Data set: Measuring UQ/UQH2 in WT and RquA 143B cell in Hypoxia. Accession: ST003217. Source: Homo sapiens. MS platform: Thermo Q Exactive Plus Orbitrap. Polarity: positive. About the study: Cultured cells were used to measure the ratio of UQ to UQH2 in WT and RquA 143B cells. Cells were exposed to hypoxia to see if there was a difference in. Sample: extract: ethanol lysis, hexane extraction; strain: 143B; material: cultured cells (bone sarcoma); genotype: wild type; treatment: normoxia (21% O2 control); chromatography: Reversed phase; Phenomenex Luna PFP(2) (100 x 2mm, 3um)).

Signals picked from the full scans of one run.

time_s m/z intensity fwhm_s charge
281 637.615 7.1e4 2 -
281 840.720 6.4e4 2 -
281 658.596 6.2e4 2 -
281 839.621 5.7e4 1 -
281 956.739 4.8e4 1 -
282 644.515 1.9e5 1 -
282 618.619 1.0e5 5 -
282 606.609 6.7e4 3 -
282 806.573 6.2e4 2 -
282 690.540 5.9e4 1 -
282 659.497 1.3e5 1 1
282 776.590 1.1e5 1 -
282 824.659 8.3e4 1 -
282 716.669 5.8e4 1 -
282 651.648 8.8e4 3 -
282 653.656 8.7e4 1 -
282 846.642 5.7e4 2 -
282 920.750 4.8e4 1 -
282 624.587 4.7e4 4 -
282 691.537 4.3e4 2 -
282 761.875 4.7e4 5 -
282 623.989 4.5e4 2 -
282 724.518 4.4e4 1 -
282 652.642 2.0e5 2 1
282 752.555 1.6e5 4 -
282 705.594 1.5e5 4 -
282 604.523 1.5e5 2 1
282 838.621 1.1e5 1 -
282 728.553 1.0e5 2 -
282 727.453 1.0e5 2 -
282 862.618 9.7e4 3 -
282 730.573 9.3e4 3 -
282 725.550 5.3e4 3 -
282 655.635 4.8e4 2 -
282 654.621 1.8e5 2 -
282 864.658 1.6e5 6 1
282 722.612 1.6e5 3 -
282 644.526 1.6e5 1 1
282 764.621 1.3e5 3 -
282 656.582 1.2e5 1 -
282 655.554 1.0e5 2 -
282 673.635 8.4e4 3 -
282 801.620 8.1e4 3 -
282 799.647 7.1e4 2 -
282 637.545 5.7e4 1 -
282 760.302 5.2e4 3 -
282 934.759 4.3e4 2 -
282 776.597 1.1e5 2 -
282 628.387 8.0e4 2 -
282 717.557 5.2e4 5 -
282 628.817 8.4e4 2 -
283 765.510 1.5e5 3 -
283 791.634 1.3e5 3 -
283 637.000 5.1e4 2 -
283 852.673 8.0e4 3 -
283 623.608 7.6e4 3 -
283 672.627 1.9e5 4 -
283 798.645 1.8e5 2 -
283 800.616 1.5e5 4 -
283 779.574 1.3e5 6 -
283 781.558 1.3e5 15 -
283 827.725 1.3e5 3 -
283 804.584 1.2e5 5 -
283 702.537 6.7e4 4 -
283 646.837 6.2e4 2 -
283 729.547 5.7e4 2 -
283 819.608 5.4e4 4 -
283 731.492 4.8e4 2 -
283 656.592 1.2e5 2 1
283 838.632 1.1e5 2 -
283 716.543 9.1e4 4 -
283 636.629 6.3e4 1 -
283 633.486 1.4e5 2 1
283 690.530 7.5e4 2 -
283 805.594 7.2e4 4 -
283 695.610 4.8e4 1 -
283 627.622 7.2e4 2 -
283 818.600 8.5e4 1 -
284 741.559 5.7e4 3 -
284 816.618 5.6e4 1 -
284 605.616 1.8e5 7 -
284 890.680 8.1e4 4 -
284 689.629 5.8e4 3 -
284 777.567 5.8e4 4 -
284 799.551 4.7e4 5 -
284 658.546 8.4e4 2 -
284 624.596 5.3e4 2 -
284 863.670 1.8e5 5 -
284 729.531 5.4e4 8 -
284 806.578 5.0e4 4 -
284 689.624 4.8e4 2 -
284 889.680 1.1e5 5 -
285 626.612 1.8e5 17 -
285 688.627 1.2e5 4 -
285 895.718 5.7e4 1 -
285 640.641 1.2e5 7 1
285 673.632 4.4e4 2 -
285 699.546 6.8e4 2 1
286 693.517 5.5e4 2 -
286 765.516 7.1e4 2 -
